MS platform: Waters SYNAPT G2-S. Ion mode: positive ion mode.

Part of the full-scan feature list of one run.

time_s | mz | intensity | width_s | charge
575 | 236.167 | 8.5e2 | 105 | -
575 | 138.055 | 7.9e2 | 94 | -
575 | 447.101 | 7.2e2 | 15 | -
575 | 152.022 | 5.1e2 | 42 | -
575 | 284.824 | 5.0e2 | 118 | -
575 | 280.097 | 4.7e2 | 69 | -
575 | 298.244 | 4.3e2 | 40 | -
575 | 178.122 | 3.5e2 | 40 | -
575 | 302.144 | 3.1e2 | 37 | -
580 | 536.164 | 2.1e3 | 17 | -
580 | 353.209 | 1.1e3 | 25 | -
580 | 379.113 | 1.1e3 | 20 | -
580 | 441.262 | 1.1e3 | 17 | -
580 | 343.074 | 1.1e3 | 20 | -
580 | 457.314 | 7.8e2 | 20 | -
580 | 339.250 | 7.3e2 | 35 | -
580 | 333.278 | 6.4e2 | 24 | -
580 | 313.235 | 6.3e2 | 98 | -
580 | 300.788 | 3.2e2 | 40 | -
580 | 377.180 | 2.7e2 | 24 | -
580 | 406.175 | 2.7e2 | 32 | -
580 | 437.204 | 2.3e2 | 28 | -
584 | 171.100 | 1.6e3 | 197 | -
584 | 187.127 | 1.2e3 | 257 | -
584 | 268.850 | 1.0e3 | 85 | -
584 | 289.156 | 6.5e2 | 45 | -
584 | 335.256 | 6.2e2 | 33 | -
584 | 226.159 | 6.1e2 | 254 | -
584 | 350.255 | 6.0e2 | 80 | -
584 | 329.228 | 5.4e2 | 61 | -
584 | 137.072 | 5.2e2 | 72 | -
584 | 114.092 | 4.8e2 | 28 | -
584 | 577.246 | 4.0e2 | 65 | -
584 | 139.088 | 2.9e2 | 40 | -
584 | 202.861 | 2.6e2 | 53 | -
589 | 427.302 | 1.6e3 | 17 | -
589 | 282.222 | 1.6e3 | 102 | -
589 | 199.181 | 1.3e3 | 254 | -
589 | 471.327 | 1.3e3 | 25 | -
589 | 250.179 | 1.2e3 | 21 | -
589 | 369.261 | 5.2e2 | 40 | -
589 | 352.810 | 4.8e2 | 40 | -
589 | 705.129 | 4.5e2 | 92 | -
589 | 258.278 | 4.5e2 | 57 | -
589 | 346.788 | 3.8e2 | 60 | -
589 | 388.850 | 3.8e2 | 70 | -
589 | 262.114 | 3.1e2 | 108 | -
589 | 391.156 | 3.1e2 | 32 | -
589 | 608.786 | 2.9e2 | 28 | -
589 | 172.113 | 2.5e2 | 28 | -
592 | 200.863 | 1.9e3 | 93 | -
592 | 481.311 | 1.1e3 | 32 | -
592 | 383.277 | 1.0e3 | 25 | -
592 | 353.266 | 7.7e2 | 12 | -
592 | 239.089 | 7.7e2 | 145 | -
592 | 304.300 | 5.6e2 | 136 | -
592 | 623.377 | 5.0e2 | 28 | -
592 | 421.145 | 4.3e2 | 229 | -
592 | 153.067 | 3.4e2 | 205 | -
592 | 232.811 | 3.4e2 | 73 | -
592 | 556.771 | 3.2e2 | 88 | -
597 | 361.147 | 1.4e3 | 249 | -
597 | 224.029 | 9.0e2 | 245 | -
597 | 230.142 | 8.3e2 | 70 | -
597 | 218.111 | 6.9e2 | 37 | -
597 | 449.199 | 4.6e2 | 93 | -
597 | 382.315 | 4.6e2 | 225 | -
597 | 430.388 | 4.3e2 | 137 | -
597 | 284.293 | 3.8e2 | 37 | -
597 | 221.162 | 3.7e2 | 37 | -
597 | 455.275 | 3.1e2 | 24 | -
597 | 277.103 | 3.0e2 | 37 | -
597 | 201.862 | 2.9e2 | 37 | -
597 | 524.827 | 2.8e2 | 33 | -
597 | 165.139 | 2.7e2 | 25 | -
597 | 631.115 | 2.6e2 | 69 | -
597 | 310.836 | 2.4e2 | 45 | -
600 | 301.075 | 1.8e3 | 249 | -
600 | 213.146 | 1.1e3 | 153 | -
600 | 216.837 | 1.0e3 | 80 | -
600 | 320.863 | 7.5e2 | 73 | -
600 | 171.064 | 4.4e2 | 40 | -
600 | 287.146 | 3.9e2 | 104 | -
600 | 121.040 | 3.8e2 | 72 | -
600 | 307.187 | 3.4e2 | 129 | -
600 | 114.893 | 2.7e2 | 37 | -
600 | 665.295 | 2.6e2 | 20 | -
604 | 179.064 | 1.5e3 | 241 | -
604 | 229.106 | 5.5e2 | 137 | -
604 | 133.065 | 5.3e2 | 33 | -
604 | 404.823 | 3.5e2 | 61 | -
604 | 103.076 | 3.0e2 | 68 | -
609 | 261.110 | 2.0e3 | 130 | -
609 | 466.318 | 2.0e3 | 28 | -
609 | 377.208 | 1.1e3 | 12 | -
609 | 207.111 | 9.2e2 | 88 | -
609 | 355.283 | 8.8e2 | 56 | -
609 | 289.124 | 7.7e2 | 137 | -
609 | 761.568 | 7.6e2 | 45 | -
609 | 457.272 | 7.1e2 | 52 | -
